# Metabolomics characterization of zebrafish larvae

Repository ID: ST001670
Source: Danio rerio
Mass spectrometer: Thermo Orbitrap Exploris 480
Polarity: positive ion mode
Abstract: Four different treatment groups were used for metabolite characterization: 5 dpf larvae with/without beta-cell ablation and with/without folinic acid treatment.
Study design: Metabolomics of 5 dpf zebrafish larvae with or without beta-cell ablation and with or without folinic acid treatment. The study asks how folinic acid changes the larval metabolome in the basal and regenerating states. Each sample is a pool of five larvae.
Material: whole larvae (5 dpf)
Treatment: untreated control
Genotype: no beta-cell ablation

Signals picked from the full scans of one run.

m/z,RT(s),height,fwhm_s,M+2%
98.667,454,9.1e4,5,-
98.675,454,9.1e4,5,-
883.680,454,8.3e4,6,-
170.058,454,8.3e4,7,-
888.610,454,2.3e5,5,-
163.110,454,2.0e5,6,-
376.183,454,9.8e4,3,-
326.182,454,8.3e4,3,-
134.081,455,3.2e5,7,-
505.961,455,2.1e5,4,-
887.686,455,1.7e5,5,-
243.109,455,1.1e5,9,-
197.090,455,1.0e5,5,-
184.094,455,9.2e4,4,-
488.235,456,4.4e5,4,-
496.015,456,4.3e5,6,-
144.102,456,2.6e5,5,-
118.123,456,1.8e5,13,-
505.004,456,1.3e5,9,-
883.758,456,1.0e5,4,-
118.061,456,5.7e5,4,-
156.042,456,1.4e5,7,-
514.326,456,9.5e4,5,-
625.012,456,8.0e4,3,-
217.118,457,1.3e5,5,-
173.128,458,6.9e5,5,-
197.129,458,5.8e5,5,-
291.130,458,4.7e5,3,-
246.111,458,4.0e5,5,-
231.170,458,3.4e5,5,-
283.045,458,2.9e5,5,-
187.108,458,2.6e5,8,-
515.329,458,2.3e5,5,-
649.023,458,2.0e5,5,-
237.012,458,1.9e5,4,-
164.008,458,1.7e5,6,-
425.045,458,1.6e5,6,-
227.139,458,1.4e5,8,-
538.015,458,1.3e5,5,-
514.299,458,1.3e5,5,-
611.066,458,1.1e5,3,-
199.001,458,1.0e5,13,-
665.018,458,1.0e5,5,-
230.090,458,1.0e5,5,-
129.066,458,8.9e4,6,-
196.125,458,8.2e4,5,-
305.152,458,8.1e4,3,-
210.112,458,7.7e4,9,-
539.017,458,5.0e5,5,-
228.143,458,4.8e5,5,-
79.043,458,3.2e5,3,-
332.145,458,2.9e5,6,-
389.180,458,2.8e5,4,-
563.978,458,1.7e5,4,-
152.071,458,1.7e5,4,-
340.100,458,1.1e5,4,-
405.198,458,1.0e5,3,-
534.173,458,1.0e5,4,-
124.073,458,9.0e4,7,-
627.061,458,8.4e4,3,-
109.081,459,6.5e5,4,-
74.060,459,4.0e5,7,-
391.182,459,2.3e5,6,-
125.000,459,1.6e5,8,-
233.132,459,1.2e5,13,-
105.068,459,1.0e5,5,-
385.220,459,1.0e5,6,-
441.111,460,7.9e5,5,7
296.066,460,7.2e5,5,-
515.213,460,7.1e5,4,-
102.055,460,5.7e5,9,-
181.106,460,3.8e5,5,-
166.115,460,3.5e5,5,-
183.128,460,1.6e5,4,-
199.144,460,1.5e5,7,-
177.087,460,1.2e5,6,-
296.091,460,1.2e5,5,-
424.193,460,1.1e5,5,-
316.163,460,1.0e5,3,-
180.103,460,1.0e5,5,-
91.070,460,9.6e4,4,-
224.128,460,9.4e4,8,-
166.102,460,2.9e5,5,-
454.136,460,1.4e5,6,-
159.113,460,1.0e5,93,-
78.067,460,9.4e4,13,-
459.146,460,9.0e4,3,-
520.157,461,6.5e5,5,12
189.123,461,2.7e5,7,-
377.167,461,1.5e5,5,-
115.087,461,1.4e5,18,-
294.145,461,1.3e5,4,-
99.055,461,1.3e5,3,-
519.154,461,1.3e5,5,-
270.110,461,1.1e5,3,-
218.114,461,9.9e4,5,-
484.116,461,7.9e4,3,-
441.176,462,7.3e5,3,-
252.144,462,4.6e5,8,-
304.162,462,2.5e5,5,-
82.053,462,2.4e5,9,-
305.134,462,1.9e5,5,-
198.124,462,1.2e5,5,-
366.214,462,1.0e5,6,-
405.173,462,9.0e4,7,-
425.266,462,8.1e4,5,-
148.074,462,6.8e5,6,-
169.058,462,5.9e5,5,-
440.120,462,4.7e5,5,-
176.128,462,4.2e5,6,-
375.224,462,3.5e5,5,-
275.081,462,3.1e5,4,-
229.067,462,3.1e5,5,-
410.221,462,2.8e5,4,-
89.055,462,2.2e5,5,-
654.072,462,1.9e5,5,-
261.102,462,1.9e5,5,-
315.115,462,1.8e5,5,-
185.032,462,1.8e5,6,-
226.050,462,1.6e5,5,-
86.096,462,1.4e5,20,-
135.060,462,1.3e5,5,-
200.197,462,1.3e5,21,-
210.072,462,1.3e5,6,-
507.132,462,1.3e5,6,-
288.096,462,1.2e5,6,-
439.117,462,9.9e4,3,-
293.146,462,9.4e4,5,-
217.155,462,8.3e4,10,-
101.071,463,7.9e5,7,-
222.029,463,6.2e5,7,-
242.115,463,3.7e5,5,-
264.119,463,2.5e5,6,-
325.092,463,1.7e5,5,-
341.128,463,1.6e5,6,-
362.133,463,1.5e5,5,-
152.081,463,1.3e5,7,-
267.023,463,1.2e5,6,-
171.076,463,1.1e5,6,-
691.070,463,1.0e5,6,-
254.019,463,9.4e4,4,-
403.230,463,8.0e4,11,-
266.064,463,7.8e4,5,-
405.209,464,7.2e5,5,-
76.039,464,5.4e5,3,-
76.076,464,3.6e5,5,-
185.071,464,3.1e5,5,-
198.052,464,2.6e5,4,-
399.129,464,2.3e5,4,-
153.090,464,2.0e5,5,-
222.077,464,1.7e5,5,-
238.045,464,1.5e5,5,-
193.155,464,1.1e5,5,-
262.051,464,2.7e5,13,-
102.091,464,1.9e5,12,-
131.047,464,8.4e4,7,-
213.124,465,5.6e5,5,-
184.065,465,3.9e5,9,-
385.129,465,2.8e5,6,-
256.150,465,2.5e5,6,-
276.155,465,2.4e5,5,-
184.060,465,1.7e5,9,-
204.098,465,1.3e5,5,-
196.073,465,1.1e5,9,-
474.206,465,1.0e5,4,-
361.183,466,4.9e5,5,-
258.145,466,2.6e5,5,-
418.230,466,2.0e5,5,-
267.070,466,1.8e5,8,-
322.188,466,8.7e4,8,-
150.076,466,8.0e4,7,-
124.087,466,6.2e5,3,-
88.039,466,5.1e5,5,-
259.085,466,2.4e5,10,-
87.055,467,4.0e5,8,-
432.122,467,3.9e5,6,-
110.057,467,1.8e5,7,-
377.203,467,1.6e5,6,-
116.034,467,1.0e5,8,-
120.102,467,9.5e4,14,-
586.320,467,9.4e4,5,-
167.091,467,9.3e4,5,-
338.182,467,7.9e4,8,-
81.045,468,6.9e5,10,-
139.068,468,6.2e5,8,-
163.071,468,1.3e5,7,-
371.113,468,8.8e4,5,-
333.177,468,4.1e5,5,-
441.155,468,3.2e5,5,-
389.215,468,2.8e5,5,-
185.114,468,1.9e5,5,-
260.102,468,1.8e5,6,-
391.194,468,1.2e5,5,-
202.065,468,9.6e4,10,-
327.112,468,8.7e4,9,-
168.077,469,7.3e5,10,-
242.135,469,7.1e5,5,-
192.123,469,5.8e5,20,-
285.176,469,1.4e5,8,-
241.132,469,1.3e5,5,-
